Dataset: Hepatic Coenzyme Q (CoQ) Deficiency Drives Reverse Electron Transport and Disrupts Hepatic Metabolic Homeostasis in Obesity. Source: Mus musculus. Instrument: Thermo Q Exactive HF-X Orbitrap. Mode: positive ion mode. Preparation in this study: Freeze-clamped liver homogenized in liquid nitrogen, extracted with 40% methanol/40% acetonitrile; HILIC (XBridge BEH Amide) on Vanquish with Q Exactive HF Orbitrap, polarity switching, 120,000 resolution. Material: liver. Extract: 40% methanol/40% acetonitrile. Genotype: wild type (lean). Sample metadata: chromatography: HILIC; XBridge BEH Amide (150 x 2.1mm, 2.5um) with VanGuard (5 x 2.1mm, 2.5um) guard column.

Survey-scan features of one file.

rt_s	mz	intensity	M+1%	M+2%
210	217.006	3.7e4	-	-
210	152.071	3.5e4	-	-
210	188.023	3.4e4	-	-
210	190.960	3.2e4	-	-
210	299.009	2.4e4	-	-
210	398.989	2.2e4	-	-
210	210.005	2.1e4	-	-
210	247.017	2.1e4	-	-
210	225.005	2.0e4	-	-
210	405.005	1.8e4	-	-
210	379.846	1.8e4	-	-
210	183.033	1.7e4	-	-
211	254.136	8.2e4	15	-
211	149.019	6.6e4	-	-
211	280.960	2.9e4	-	-
211	208.971	2.5e4	-	-
211	377.848	2.3e4	-	-
211	240.967	2.0e4	-	-
211	307.007	1.8e4	-	-
213	252.079	6.8e4	-	-
213	254.076	2.2e4	-	-
213	254.938	1.7e4	-	-
213	272.963	1.6e4	-	-
214	99.979	2.0e4	-	-
217	138.993	3.0e4	-	-
219	172.097	4.1e4	-	-
219	263.044	2.1e4	-	-
219	416.111	1.9e4	-	-
219	182.026	1.8e4	-	-
221	115.095	1.5e5	-	-
221	112.051	9.9e4	-	-
221	266.075	4.7e4	-	-
223	244.093	3.3e4	-	-
223	384.977	2.2e4	-	-
223	181.974	2.0e4	-	-
224	278.108	2.0e4	-	-
224	303.065	1.8e4	-	-
225	249.061	3.7e4	-	-
227	332.207	3.4e4	-	-
228	220.118	1.4e5	-	-
228	204.940	1.3e5	-	-
228	244.932	1.2e5	-	-
228	247.004	3.8e4	-	-
228	276.181	2.7e4	-	-
228	266.974	2.0e4	-	-
230	233.079	1.5e5	11	-
230	176.128	1.1e5	-	-
230	321.131	7.8e4	-	-
230	296.957	6.1e4	-	-
230	420.971	6.0e4	-	-
230	242.100	5.6e4	-	-
230	326.935	3.8e4	-	-
230	402.921	2.0e4	-	-
230	278.956	1.9e4	-	-
231	378.960	3.6e4	-	-
231	144.951	3.3e4	-	-
231	250.043	3.2e4	27	-
231	118.065	2.6e4	-	-
231	238.915	2.6e4	-	-
232	210.050	1.2e5	-	-
232	264.054	4.9e4	-	-
232	103.055	4.7e4	-	-
232	286.036	4.4e4	-	-
232	149.060	2.8e4	-	-
232	257.074	2.5e4	-	-
232	244.026	2.3e4	-	-
232	245.060	2.2e4	-	-
232	326.029	2.0e4	-	-
232	349.990	1.6e4	-	-
234	319.139	3.0e4	-	-
234	182.025	2.4e4	-	-
234	368.039	2.0e4	-	-
235	267.885	5.7e4	-	-
235	362.929	4.4e4	-	-
235	187.957	4.3e4	-	-
235	281.952	2.7e4	-	-
235	278.908	2.6e4	-	-
235	386.890	2.2e4	-	-
235	143.107	2.2e4	-	-
235	380.956	1.9e4	-	-
235	392.907	1.9e4	-	-
235	280.926	1.9e4	-	-
235	359.131	1.8e4	-	-
235	321.952	1.7e4	-	-
235	460.963	1.7e4	-	-
235	198.951	1.6e4	-	-
235	172.944	1.6e4	-	-
237	237.911	1.8e5	-	-
237	268.998	1.5e5	-	-
237	302.974	1.2e5	8	-
237	185.959	9.2e4	-	-
237	426.988	3.7e4	-	-
237	280.954	2.8e4	-	-
237	223.008	2.2e4	-	-
238	202.922	1.3e5	-	-
238	286.943	8.4e4	-	-
238	310.904	6.4e4	-	-
238	320.918	3.6e4	-	-
238	344.880	2.5e4	-	-
238	182.025	1.7e4	-	-
238	276.890	1.6e4	-	-
239	277.105	1.6e5	-	-
239	226.988	4.6e4	-	-
239	188.176	3.1e4	-	-
239	152.057	2.8e4	-	-
239	250.949	2.5e4	-	-
239	284.099	2.2e4	-	-
241	175.985	4.2e4	-	-
241	306.081	2.2e4	-	-
242	155.010	4.9e4	-	-
242	246.005	1.9e4	-	-
243	269.021	1.1e5	16	38
243	230.070	9.4e4	-	-
243	166.073	9.1e4	-	-
243	252.052	7.6e4	-	-
243	216.058	7.0e4	-	-
243	204.028	4.9e4	-	-
243	270.062	4.1e4	-	-
243	292.044	4.0e4	-	-
243	258.069	3.9e4	-	-
243	252.102	3.6e4	-	-
243	316.006	3.4e4	-	-
243	286.047	3.3e4	-	-
243	381.977	2.9e4	-	-
243	140.997	2.7e4	-	-
243	276.013	2.5e4	-	-
243	251.068	2.4e4	-	-
243	250.034	2.3e4	-	-
243	358.016	2.3e4	-	-
243	253.037	2.3e4	-	-
243	282.030	2.2e4	-	-
243	210.041	2.1e4	-	-
243	248.043	2.0e4	-	-
243	217.046	1.7e4	-	-
243	227.994	1.6e4	-	-
245	147.984	2.0e5	-	-
245	202.119	1.8e5	10	-
245	334.055	6.9e4	-	-
245	116.107	5.9e4	-	-
245	293.078	4.1e4	-	-
245	271.097	4.0e4	-	-
245	139.050	3.6e4	-	-
245	144.950	3.2e4	-	-
245	248.081	2.5e4	-	-
245	374.048	1.8e4	-	-
245	416.058	1.8e4	-	-
246	171.113	2.9e4	-	-
248	162.014	4.5e4	-	-
248	194.886	4.3e4	-	-
248	171.993	2.8e4	-	-
248	304.970	2.0e4	-	-
249	226.144	1.9e5	16	-
249	222.893	2.4e4	-	-
249	195.088	2.0e4	-	-
249	274.891	1.6e4	-	-
250	265.887	5.4e4	-	-
250	192.888	5.2e4	-	-
250	147.977	3.7e4	-	-
250	356.818	1.8e4	-	-
250	236.897	1.6e4	-	-
252	274.941	1.4e5	-	-
252	210.899	1.1e5	-	-
252	212.897	8.8e4	-	-
252	324.846	7.9e4	-	-
252	268.893	7.5e4	-	-
252	189.052	6.1e4	-	-
252	193.131	3.3e4	-	-
252	350.896	3.3e4	-	-
252	220.895	2.8e4	-	-
252	229.034	2.0e4	-	-
253	171.077	8.7e4	-	-
253	322.847	6.1e4	-	-
253	326.844	3.9e4	-	-
253	334.865	2.9e4	-	-
253	308.886	2.7e4	-	-
253	214.895	2.2e4	-	-
253	144.063	1.9e4	-	-
254	183.044	6.9e4	-	-
254	240.121	5.3e4	-	-
254	274.025	4.3e4	-	-
254	374.858	2.8e4	-	-
254	159.065	2.7e4	-	-
254	416.868	1.6e4	-	-
254	211.181	1.6e4	-	-
256	124.087	7.4e4	-	-
256	144.928	6.0e4	-	-
256	348.238	4.8e4	-	-
256	162.993	4.4e4	-	-
256	168.063	3.4e4	-	-
256	85.029	2.7e4	-	-
256	196.154	2.4e4	-	-
256	134.118	2.4e4	-	-
256	261.110	2.2e4	-	-
256	260.053	2.1e4	-	-
256	328.989	1.7e4	-	-
256	231.084	1.6e4	-	-
256	275.945	1.6e4	-	-
256	296.918	1.6e4	-	-
256	351.099	1.6e4	-	-
257	244.079	1.8e5	7	-
